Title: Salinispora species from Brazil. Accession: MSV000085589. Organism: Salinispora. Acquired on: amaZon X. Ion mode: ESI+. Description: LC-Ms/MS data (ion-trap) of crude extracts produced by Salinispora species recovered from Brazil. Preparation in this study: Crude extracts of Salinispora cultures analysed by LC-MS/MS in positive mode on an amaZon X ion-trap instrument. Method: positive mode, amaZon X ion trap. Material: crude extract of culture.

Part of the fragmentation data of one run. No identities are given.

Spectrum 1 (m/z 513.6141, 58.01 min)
    511.416 / 100
    255.080 / 18
    445.959 / 16
    490.745 / 8
    510.377 / 8
    444.243 / 7
    495.402 / 5
    309.961 / 5
    411.211 / 5
    261.048 / 5
    252.055 / 5
    205.148 / 5
    443.980 / 4
    333.149 / 4
    470.245 / 4
    302.273 / 4
    469.574 / 4
    468.556 / 3

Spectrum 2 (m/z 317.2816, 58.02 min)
    273.023 / 100
    259.180 / 45

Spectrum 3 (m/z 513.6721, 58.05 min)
    511.405 / 100
    495.397 / 13
    327.191 / 11
    385.274 / 9
    484.398 / 8
    261.158 / 8
    510.398 / 6
    418.179 / 5
    254.930 / 4
    459.367 / 4
    479.979 / 4
    310.001 / 4
    255.245 / 3
    509.493 / 3
    444.088 / 3
    455.368 / 3
    428.211 / 2

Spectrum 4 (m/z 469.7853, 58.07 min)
    401.902 / 100
    265.894 / 95
    385.209 / 69
    401.197 / 62
    299.306 / 62
    325.192 / 54
    409.367 / 50
    283.151 / 47
    325.404 / 42
    423.995 / 37
    442.211 / 37
    372.273 / 31
    395.273 / 27
    204.148 / 23
    343.148 / 23
    337.274 / 23
    423.352 / 22
    446.367 / 21

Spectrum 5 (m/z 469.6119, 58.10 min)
    265.856 / 100
    401.216 / 90
    402.133 / 78
    325.217 / 52
    451.461 / 46
    385.210 / 40
    266.057 / 38
    425.367 / 30
    427.096 / 27
    401.902 / 21
    246.117 / 20
    333.838 / 18
    364.023 / 14
    351.242 / 13
    369.210 / 13
    452.398 / 12
    326.210 / 11
    247.023 / 9

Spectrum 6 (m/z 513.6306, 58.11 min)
    511.429 / 100
    495.312 / 32
    445.996 / 29
    309.970 / 27
    327.181 / 24
    255.125 / 18
    405.336 / 16
    273.180 / 12
    305.148 / 11
    444.211 / 11
    436.336 / 10
    406.336 / 10
    496.447 / 9
    493.992 / 9
    465.992 / 8
    356.117 / 8
    446.312 / 8
    510.409 / 8

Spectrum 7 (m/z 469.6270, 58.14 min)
    401.162 / 100
    401.927 / 46
    265.889 / 34
    385.217 / 24
    284.148 / 16
    325.134 / 14
    402.233 / 14
    332.978 / 9
    214.992 / 8
    425.086 / 8
    314.211 / 6
    452.198 / 6
    344.117 / 5
    310.085 / 5
    451.281 / 5
    315.960 / 4
    228.960 / 4
    395.179 / 4

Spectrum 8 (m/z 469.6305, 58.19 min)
    401.089 / 100
    402.154 / 60
    265.837 / 50
    362.962 / 45
    242.242 / 38
    401.923 / 35
    385.191 / 25
    256.961 / 18
    315.273 / 14
    382.900 / 14
    399.211 / 14
    327.305 / 10
    325.128 / 10
    345.210 / 9
    317.114 / 6
    424.147 / 6
    452.398 / 4

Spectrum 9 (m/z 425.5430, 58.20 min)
    357.156 / 100
    365.200 / 39
    366.214 / 16
    358.047 / 10
    354.222 / 6
    389.086 / 5
    408.441 / 5
    365.433 / 4
    358.307 / 4
    383.148 / 3
    387.282 / 3
    324.058 / 3
    281.149 / 2
    333.179 / 2

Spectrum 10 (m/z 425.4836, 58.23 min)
    357.131 / 100
    365.204 / 77
    357.958 / 13
    358.140 / 8
    407.179 / 8
    357.323 / 6
    366.281 / 6
    340.211 / 4
    257.961 / 4
    393.117 / 3

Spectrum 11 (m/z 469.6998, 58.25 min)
    401.149 / 100
    265.907 / 59
    401.903 / 45
    299.168 / 23
    325.234 / 23
    409.336 / 13
    217.086 / 13
    408.148 / 12
    316.929 / 12
    385.363 / 12
    317.274 / 12
    333.929 / 10
    326.183 / 9
    319.087 / 9
    443.149 / 7
    283.023 / 7
    428.117 / 7
    425.336 / 7

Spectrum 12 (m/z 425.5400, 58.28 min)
    357.188 / 100
    365.174 / 73
    240.086 / 12
    327.242 / 11
    358.100 / 9
    407.215 / 6
    363.273 / 5
    288.930 / 5
    364.307 / 5
    406.305 / 3
    317.148 / 3

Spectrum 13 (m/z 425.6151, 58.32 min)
    357.128 / 100
    365.174 / 85
    366.262 / 24
    358.107 / 18
    407.336 / 10
    356.679 / 9
    308.967 / 6
    397.399 / 4
    412.075 / 4
    313.085 / 3
    325.304 / 3
    318.961 / 3
    370.304 / 3
    309.163 / 2
    206.929 / 2

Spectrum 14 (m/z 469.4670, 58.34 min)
    401.133 / 100
    401.867 / 40
    325.165 / 25
    283.130 / 20
    265.967 / 19
    451.395 / 18
    452.334 / 18
    318.054 / 15
    408.025 / 13
    442.211 / 12
    385.073 / 10
    402.179 / 9
    360.992 / 9
    416.242 / 9
    440.086 / 7
    272.291 / 7
    400.131 / 7
    332.889 / 7

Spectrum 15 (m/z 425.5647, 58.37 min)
    357.142 / 100
    365.145 / 37
    366.136 / 18
    313.273 / 9
    358.060 / 7
    369.148 / 4
    206.929 / 4
    309.117 / 4
    284.148 / 4
    209.134 / 3
    288.946 / 3
    291.117 / 3
    281.992 / 2

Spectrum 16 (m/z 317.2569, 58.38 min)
    300.148 / 100
    298.023 / 94
    255.179 / 29
    208.962 / 22
    256.084 / 22

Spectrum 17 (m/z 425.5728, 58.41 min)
    365.146 / 100
    357.172 / 79
    407.336 / 6
    288.916 / 6
    358.103 / 6
    369.148 / 5
    313.086 / 5
    370.148 / 5
    327.211 / 5
    366.034 / 5
    287.117 / 4
    215.241 / 3

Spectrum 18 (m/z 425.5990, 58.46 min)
    357.127 / 100
    365.205 / 57
    358.116 / 15
    366.214 / 15
    408.180 / 9
    281.067 / 8
    342.336 / 6
    255.210 / 5
    353.242 / 5
    313.149 / 5
    379.185 / 5
    357.325 / 4
    379.805 / 4
    389.086 / 3
    253.179 / 3
    271.148 / 2
    410.023 / 2

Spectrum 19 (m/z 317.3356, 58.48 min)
    276.242 / 100
    261.054 / 22
    256.143 / 6
    216.956 / 2

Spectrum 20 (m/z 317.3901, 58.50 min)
    248.929 / 100
    232.085 / 66
    273.148 / 26

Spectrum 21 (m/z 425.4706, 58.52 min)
    365.165 / 100
    357.146 / 86
    366.190 / 31
    358.147 / 17
    383.242 / 6
    206.971 / 5
    313.115 / 5
    281.053 / 5
    309.117 / 4
    234.929 / 4
    365.380 / 4
    318.992 / 3
    347.211 / 3
    214.273 / 3
    341.367 / 3
    239.242 / 3
    272.076 / 3

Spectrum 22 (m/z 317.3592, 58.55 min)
    255.118 / 100
    289.116 / 35
    271.054 / 28

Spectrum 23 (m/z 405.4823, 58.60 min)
    293.189 / 100
    326.367 / 36
    231.085 / 28
    321.231 / 26
    359.087 / 24
    290.086 / 14
    336.930 / 13
    361.085 / 11
    360.426 / 10
    211.145 / 7
    268.895 / 4
    336.365 / 2

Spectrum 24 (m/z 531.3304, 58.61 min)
    349.150 / 100
    364.238 / 53
    463.835 / 16
    394.809 / 8
    464.095 / 8
    371.206 / 8
    497.778 / 7
    395.833 / 7
    446.859 / 6
    350.164 / 6
    497.265 / 6
    417.186 / 5
    331.251 / 5
    486.306 / 5
    411.286 / 5
    508.774 / 4
    462.873 / 4
    522.305 / 4

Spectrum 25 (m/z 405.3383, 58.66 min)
    335.263 / 100
    293.150 / 77
    361.273 / 28
    359.103 / 24
    348.148 / 18
    360.149 / 16
    304.929 / 15
    336.149 / 14
    347.226 / 13
    275.992 / 13
    321.213 / 12
    238.961 / 11
    237.215 / 11
    345.023 / 9
    291.117 / 9
    236.961 / 8
    223.179 / 8
    289.023 / 8

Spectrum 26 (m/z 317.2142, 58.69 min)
    273.148 / 100
    233.085 / 93
    202.148 / 66
    301.116 / 38
    271.145 / 22

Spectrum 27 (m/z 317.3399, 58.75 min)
    233.242 / 100
    271.117 / 72
    258.148 / 53
    273.117 / 47

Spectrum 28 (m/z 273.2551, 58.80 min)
    213.053 / 100

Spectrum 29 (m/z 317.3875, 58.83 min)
    226.048 / 100

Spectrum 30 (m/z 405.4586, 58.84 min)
    293.171 / 100
    335.265 / 93
    388.331 / 21
    360.435 / 18
    360.180 / 17
    295.187 / 16
    361.180 / 15
    292.836 / 15
    249.117 / 12
    320.995 / 11
    289.055 / 11
    336.898 / 11
    321.231 / 9
    313.273 / 7
    330.116 / 7
    294.209 / 6
    301.085 / 6
    358.243 / 4

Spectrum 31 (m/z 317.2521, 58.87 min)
    298.086 / 100
    271.148 / 63

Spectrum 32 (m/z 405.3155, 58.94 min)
    293.160 / 100
    335.201 / 61
    321.078 / 49
    277.059 / 45
    257.086 / 16
    223.117 / 14
    294.097 / 13
    337.117 / 11
    359.103 / 10
    271.055 / 9
    331.180 / 8
    322.211 / 8
    327.211 / 7
    360.210 / 5
    207.085 / 4
    321.290 / 4
    329.274 / 4
    268.872 / 4

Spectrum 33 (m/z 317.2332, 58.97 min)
    255.305 / 100
    259.022 / 33
    240.085 / 17

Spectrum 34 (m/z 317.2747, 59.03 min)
    261.147 / 100
    270.963 / 78

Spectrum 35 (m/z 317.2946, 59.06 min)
    202.054 / 100
    200.025 / 73
    256.115 / 33
    248.844 / 5

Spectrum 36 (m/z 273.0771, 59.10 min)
    205.054 / 100

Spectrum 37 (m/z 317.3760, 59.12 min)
    271.086 / 100
    301.059 / 29
    273.086 / 21

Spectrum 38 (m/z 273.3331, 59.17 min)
    254.211 / 100
    225.086 / 38

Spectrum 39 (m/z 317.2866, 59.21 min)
    261.023 / 100
    256.147 / 75
    248.961 / 52
    247.926 / 16
    289.205 / 11

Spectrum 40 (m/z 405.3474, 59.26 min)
    335.202 / 100
    293.190 / 71
    268.861 / 20
    321.176 / 18
    359.160 / 14
    298.899 / 14
    378.117 / 13
    387.207 / 13
    361.117 / 13
    386.055 / 13
    336.226 / 12
    335.394 / 12
    297.013 / 11
    330.168 / 9
    313.066 / 8
    277.054 / 7
    235.068 / 7
    305.055 / 7

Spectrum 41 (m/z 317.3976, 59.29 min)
    303.147 / 100
    273.148 / 81
    299.304 / 56
    271.017 / 14

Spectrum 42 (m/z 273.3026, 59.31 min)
    243.055 / 100

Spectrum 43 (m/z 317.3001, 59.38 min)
    261.023 / 100
    247.114 / 84

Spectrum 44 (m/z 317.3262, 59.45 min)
    271.147 / 100
    211.148 / 54
    258.959 / 36

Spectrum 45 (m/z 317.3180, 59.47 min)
    232.835 / 100

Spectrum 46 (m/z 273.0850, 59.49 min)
    254.240 / 100

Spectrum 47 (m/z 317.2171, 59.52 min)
    299.180 / 100
    281.112 / 8

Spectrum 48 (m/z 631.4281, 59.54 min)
    628.131 / 100
    611.413 / 41
    627.003 / 11
    628.778 / 11
    597.472 / 10
    629.343 / 10
    627.422 / 9
    561.154 / 8
    264.183 / 7
    495.236 / 7
    436.742 / 6
    419.213 / 5
    556.899 / 5
    608.773 / 5
    521.304 / 4
    470.242 / 4
    569.367 / 4
    373.211 / 4

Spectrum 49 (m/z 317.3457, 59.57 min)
    249.115 / 100

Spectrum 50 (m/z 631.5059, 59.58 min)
    628.462 / 100
    628.088 / 94
    611.369 / 74
    273.105 / 19
    493.095 / 17
    495.172 / 17
    561.341 / 17
    627.462 / 12
    569.211 / 10
    547.648 / 10
    604.988 / 9
    577.338 / 8
    496.087 / 7
    516.306 / 7
    474.430 / 7
    621.335 / 6
    613.367 / 6
    585.234 / 6

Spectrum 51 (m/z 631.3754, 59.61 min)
    628.133 / 100
    611.390 / 92
    627.181 / 74
    628.416 / 65
    488.867 / 56
    359.075 / 56
    340.055 / 43
    465.773 / 41
    425.191 / 37
    572.181 / 35
    429.348 / 34
    601.399 / 33
    622.024 / 32
    493.147 / 32
    476.309 / 31
    621.419 / 31
    627.542 / 30
    493.996 / 29

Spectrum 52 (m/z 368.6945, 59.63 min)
    324.342 / 100
    299.953 / 7
    325.148 / 6
    353.117 / 5
    266.179 / 4
    295.116 / 4
    283.086 / 3
    248.961 / 3
    254.991 / 3

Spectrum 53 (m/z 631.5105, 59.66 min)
    628.142 / 100
    628.460 / 86
    611.410 / 37
    628.932 / 32
    627.506 / 26
    607.305 / 18
    428.961 / 18
    563.869 / 18
    577.401 / 18
    449.180 / 16
    494.152 / 12
    585.430 / 10
    562.493 / 9
    375.085 / 9
    603.398 / 7
    428.055 / 7
    578.774 / 6
    521.054 / 6

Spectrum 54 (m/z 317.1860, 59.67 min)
    270.117 / 100
    218.179 / 82
    259.148 / 53
    230.116 / 46

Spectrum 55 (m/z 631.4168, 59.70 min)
    628.161 / 100
    628.460 / 42
    627.805 / 24
    611.956 / 23
    611.411 / 20
    628.746 / 20
    426.086 / 14
    493.131 / 12
    563.211 / 11
    613.244 / 11
    562.140 / 10
    493.944 / 10
    426.806 / 9
    608.651 / 8
    404.711 / 8
    495.242 / 7
    231.211 / 7
    455.117 / 7

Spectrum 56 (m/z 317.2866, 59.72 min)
    261.117 / 100
    255.930 / 66
    200.147 / 38
    248.897 / 9
    208.074 / 2

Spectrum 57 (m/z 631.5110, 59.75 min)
    628.122 / 100
    628.345 / 35
    595.368 / 19
    522.274 / 16
    585.117 / 15
    357.992 / 15
    629.524 / 13
    521.492 / 10
    588.774 / 9
    560.992 / 8
    470.368 / 8
    456.117 / 8
    359.117 / 8
    287.148 / 8
    425.305 / 7
    538.451 / 7
    494.100 / 7
    361.086 / 6

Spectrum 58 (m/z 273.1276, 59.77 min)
    204.045 / 100

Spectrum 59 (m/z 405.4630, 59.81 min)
    335.184 / 100
    293.079 / 34
    293.308 / 26
    347.150 / 26
    268.898 / 25
    333.117 / 22
    271.018 / 21
    300.117 / 21
    317.075 / 19
    336.237 / 18
    321.166 / 16
    294.117 / 13
    337.230 / 12
    369.274 / 12
    335.412 / 12
    363.305 / 11
    359.092 / 11
    361.336 / 9

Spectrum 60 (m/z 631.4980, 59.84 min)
    628.480 / 100
    628.156 / 80
    628.870 / 41
    595.868 / 24
    360.367 / 20
    611.456 / 18
    515.368 / 17
    614.837 / 16
    554.867 / 16
    627.560 / 15
    426.101 / 15
    495.180 / 15
    427.274 / 14
    604.461 / 13
    280.148 / 10
    627.800 / 9
    609.400 / 9
    402.086 / 8
